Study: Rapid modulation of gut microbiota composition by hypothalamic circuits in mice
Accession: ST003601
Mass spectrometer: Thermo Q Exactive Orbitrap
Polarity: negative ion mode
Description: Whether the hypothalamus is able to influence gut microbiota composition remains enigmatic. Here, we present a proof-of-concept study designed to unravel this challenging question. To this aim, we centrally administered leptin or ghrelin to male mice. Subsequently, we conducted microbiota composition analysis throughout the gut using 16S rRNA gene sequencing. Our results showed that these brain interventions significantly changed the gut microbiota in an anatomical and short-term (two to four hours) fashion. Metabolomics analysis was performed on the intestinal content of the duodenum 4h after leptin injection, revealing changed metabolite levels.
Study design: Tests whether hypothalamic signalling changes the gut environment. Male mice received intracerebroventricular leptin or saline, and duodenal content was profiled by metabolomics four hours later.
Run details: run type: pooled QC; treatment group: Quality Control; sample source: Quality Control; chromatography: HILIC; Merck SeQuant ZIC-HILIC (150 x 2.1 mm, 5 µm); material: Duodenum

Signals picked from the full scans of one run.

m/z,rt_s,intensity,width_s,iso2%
229.005,1043,8.8e4,16,-
90.911,1043,3.9e4,55,-
171.007,1043,3.3e4,58,-
75.009,1053,4.7e5,494,-
91.027,1053,4.6e5,19,-
102.021,1053,3.0e5,22,-
91.022,1053,9.0e4,29,-
181.939,1053,8.6e4,48,-
158.047,1053,4.0e4,109,-
170.945,1053,3.6e4,67,-
68.996,1056,3.3e5,45,-
142.052,1056,2.8e5,39,-
282.121,1056,2.1e5,13,-
181.038,1056,9.3e4,84,-
156.068,1056,6.4e4,144,-
331.101,1056,5.9e4,16,-
141.032,1056,5.4e4,71,-
116.908,1056,5.2e4,80,-
160.063,1056,5.0e4,42,-
308.162,1056,4.9e4,13,-
169.063,1056,4.5e4,58,-
135.052,1056,4.3e4,202,-
176.040,1056,4.2e4,106,-
226.997,1056,3.5e4,42,-
200.094,1056,3.2e4,42,-
215.140,1056,2.9e4,87,-
173.083,1056,2.6e4,26,-
148.045,1059,2.9e5,39,-
268.105,1059,2.5e5,19,-
90.995,1059,1.8e5,23,-
91.015,1059,1.4e5,61,-
259.815,1059,2.9e4,32,-
211.084,1062,2.1e5,29,-
187.099,1062,6.5e4,106,-
201.125,1066,1.2e5,77,-
245.055,1066,3.3e4,55,-
68.996,1069,3.2e5,38,-
241.094,1069,3.0e5,23,-
176.918,1069,7.3e4,19,-
329.183,1069,6.3e4,13,-
